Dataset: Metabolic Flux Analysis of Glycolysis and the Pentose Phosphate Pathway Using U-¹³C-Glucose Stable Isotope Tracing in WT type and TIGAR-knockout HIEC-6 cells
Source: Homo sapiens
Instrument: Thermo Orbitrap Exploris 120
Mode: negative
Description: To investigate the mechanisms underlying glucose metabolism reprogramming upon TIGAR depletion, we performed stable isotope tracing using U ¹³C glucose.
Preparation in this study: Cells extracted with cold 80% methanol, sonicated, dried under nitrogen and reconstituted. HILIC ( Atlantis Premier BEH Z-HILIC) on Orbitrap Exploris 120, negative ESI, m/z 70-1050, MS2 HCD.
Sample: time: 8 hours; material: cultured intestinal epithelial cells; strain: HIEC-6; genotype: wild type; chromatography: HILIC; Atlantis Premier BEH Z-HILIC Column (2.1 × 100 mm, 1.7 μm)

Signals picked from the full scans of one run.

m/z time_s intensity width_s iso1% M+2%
114.934 274 9.2e5 4 - -
159.939 274 7.2e5 3 - -
481.983 274 5.1e5 4 - -
118.927 274 4.7e5 4 - -
469.029 274 4.2e5 4 16 -
317.977 274 3.9e5 6 - -
142.925 274 3.9e5 4 - -
480.985 274 2.6e5 4 - -
656.997 274 2.5e5 3 22 -
316.979 274 2.1e5 5 - -
196.903 274 2.1e5 3 - -
410.987 274 2.0e5 3 18 -
574.993 274 2.0e5 3 - -
398.982 274 1.9e5 4 - -
492.990 274 1.6e5 3 - -
399.980 275 3.7e5 5 - -
551.032 275 3.6e5 3 16 -
161.936 275 2.4e5 4 - -
134.895 275 1.7e5 4 - -
305.023 275 1.3e6 5 - -
128.035 276 1.1e6 4 - -
170.057 276 6.1e5 1 - -
563.011 276 2.8e5 4 22 -
645.014 276 1.8e5 2 - -
108.029 276 1.7e5 5 - -
223.020 276 9.6e5 7 9 -
173.093 276 6.4e5 2 - -
171.006 276 5.9e5 1 - -
164.039 276 3.9e5 2 - -
481.008 276 3.9e5 4 - -
283.264 276 1.8e5 26 - -
167.044 276 7.6e5 3 - -
89.024 276 5.0e5 6 - -
255.233 276 4.6e5 84 - -
234.999 276 3.5e5 4 - -
85.004 276 2.7e5 17 - -
644.129 276 2.0e5 4 - -
332.090 276 1.8e5 2 - -
322.113 276 1.7e5 2 - -
402.165 276 1.2e6 2 14 -
195.051 276 8.8e5 4 7 -
286.102 276 8.6e5 2 11 -
160.936 276 7.6e5 4 - -
191.984 276 6.3e5 10 - -
480.123 276 4.6e5 3 - -
562.126 276 3.6e5 4 19 -
104.035 276 3.5e5 2 - -
399.005 276 3.1e5 4 17 -
178.072 276 1.9e5 4 - -
299.102 276 1.6e5 3 - -
152.996 277 1.0e6 3 5 -
165.040 277 5.6e5 2 7 -
78.959 277 5.6e5 3 - -
253.144 277 2.9e5 4 21 -
656.108 277 2.7e5 2 22 -
819.229 277 2.6e5 2 36 -
216.099 277 2.5e5 3 - -
433.055 277 2.3e5 2 - -
292.072 277 2.1e5 2 - -
253.009 277 2.1e5 3 - -
75.009 277 1.7e5 5 - -
154.062 277 1.6e6 3 7 -
170.057 277 1.0e6 2 - -
171.006 277 9.5e5 2 - -
164.039 277 4.5e5 2 - -
375.154 277 2.9e5 2 - -
319.127 277 2.7e5 2 - -
912.325 277 2.7e5 2 30 -
317.002 277 1.8e5 3 - -
398.120 277 1.4e6 3 12 3
245.090 277 1.1e6 3 7 -
573.219 277 9.5e5 2 21 -
737.226 277 6.3e5 2 34 9
655.223 277 6.3e5 2 21 -
209.155 277 6.0e5 5 - -
168.043 277 5.6e5 3 - -
299.097 277 4.6e5 2 12 -
228.064 277 3.0e5 2 - -
830.322 277 2.8e5 2 36 -
197.022 277 2.5e5 3 - -
257.043 277 2.5e5 3 - -
175.072 277 2.1e5 2 - -
243.077 277 2.0e5 3 - -
131.046 277 1.6e6 2 6 -
113.036 277 6.3e5 2 - -
165.040 277 6.0e5 2 6 -
141.015 277 2.7e5 1 - -
388.149 277 2.2e5 2 - -
293.176 277 2.1e5 4 27 -
324.083 277 1.7e5 3 - -
378.152 278 8.9e5 3 17 -
114.020 278 3.0e5 3 - -
384.172 278 2.6e5 3 - -
574.105 278 1.6e5 3 - -
245.075 278 1.1e6 3 - -
291.063 278 1.8e5 3 - -
72.009 279 9.3e5 3 - -
526.030 279 1.9e5 2 - -
234.070 279 6.2e5 3 - -
219.976 279 3.9e5 4 - -
144.944 279 3.6e5 4 - -
107.045 279 3.1e5 3 - -
446.151 279 2.7e5 3 17 -
395.066 279 2.0e5 3 - -
220.974 280 4.2e5 4 - -
144.028 280 3.5e5 5 - -
264.998 280 3.0e5 3 - -
232.057 280 3.0e5 3 - -
201.049 280 2.5e5 3 - -
371.038 280 1.6e5 2 - -
281.087 280 4.1e5 4 - -
265.995 280 4.0e5 3 - -
477.069 280 3.0e5 3 - -
115.921 280 2.8e5 4 13 -
522.091 280 2.1e5 2 - -
217.064 280 1.7e5 2 - -
221.972 280 1.7e5 4 - -
189.013 280 1.5e6 2 4 -
72.009 280 8.5e5 2 - -
458.192 280 5.3e5 3 - -
350.044 280 3.2e5 5 - -
268.041 280 2.4e5 5 - -
559.072 280 2.3e5 3 19 -
533.986 280 1.6e5 3 31 -
100.934 280 3.5e5 3 - -
384.980 280 1.6e5 5 - -
160.936 281 5.2e5 3 - -
161.994 281 4.8e5 4 5 41
432.048 281 3.0e5 5 15 -
514.051 281 2.2e5 5 - -
189.013 281 1.6e6 3 - -
134.895 281 5.8e5 1 - -
596.054 281 1.7e5 5 - -
179.056 282 3.5e5 1 - -
465.985 282 1.6e5 5 - -
117.929 282 1.4e6 6 - -
118.927 282 3.6e5 5 - -
176.895 283 5.7e5 4 - -
177.903 283 1.7e5 4 - -
195.906 283 1.7e6 4 10 3
272.883 283 7.9e5 4 - -
192.911 283 6.3e5 3 - -
196.905 283 1.7e5 3 - -
160.936 283 3.7e5 1 - -
551.032 283 2.4e5 5 23 -
273.883 283 1.9e5 4 14 -
633.035 283 1.7e5 4 - -
481.983 283 4.2e5 4 - -
196.903 283 2.7e5 4 - -
266.909 283 1.9e5 4 - -
278.981 284 1.3e6 2 5 6
215.033 284 5.5e5 2 6 30
239.077 284 3.9e5 2 16 -
469.029 284 2.7e5 5 - -
242.960 284 1.6e5 2 - -
170.057 284 5.6e5 2 - -
308.099 284 1.7e5 3 - -
134.895 284 1.1e6 4 - -
161.046 284 3.7e5 3 - -
172.109 284 1.5e6 1 - -
343.123 285 1.2e6 3 - -
217.096 285 8.7e5 1 - -
334.035 285 5.2e5 5 - -
484.089 285 2.8e5 4 19 -
87.056 285 1.0e6 3 - -
320.084 285 4.5e5 4 - -
402.087 285 3.0e5 4 - -
544.111 285 2.0e5 4 - -
301.077 286 1.6e6 4 - -
238.081 286 6.8e5 3 12 -
314.030 286 5.7e5 3 - -
537.190 286 4.8e5 3 20 -
318.023 286 4.2e5 3 - -
380.105 286 4.1e5 3 16 -
694.275 286 3.0e5 2 44 -
701.196 286 2.4e5 2 27 -
333.043 286 1.7e5 4 - -
276.055 286 1.6e5 3 - -
317.024 286 8.4e5 3 28 -
199.072 286 7.0e5 3 14 -
383.169 286 4.4e5 2 - -
623.260 286 3.7e5 2 23 -
617.240 286 3.6e5 2 34 -
168.989 286 3.2e5 12 - -
85.004 286 2.2e5 22 - -
242.115 286 1.9e5 2 - -
493.118 286 1.9e5 2 - -
356.017 286 1.7e5 3 - -
437.023 286 1.6e5 4 - -
127.051 286 1.4e6 3 7 -
180.078 286 9.6e5 3 11 -
460.155 286 5.2e5 3 20 -
466.175 286 5.0e5 3 18 -
651.178 286 4.5e5 2 25 40
333.038 286 3.7e5 3 20 16
657.198 286 3.4e5 2 - -
280.003 286 2.2e5 3 - -
142.925 286 1.8e5 5 - -
217.096 286 1.5e6 2 11 -
462.108 286 3.5e5 4 19 -
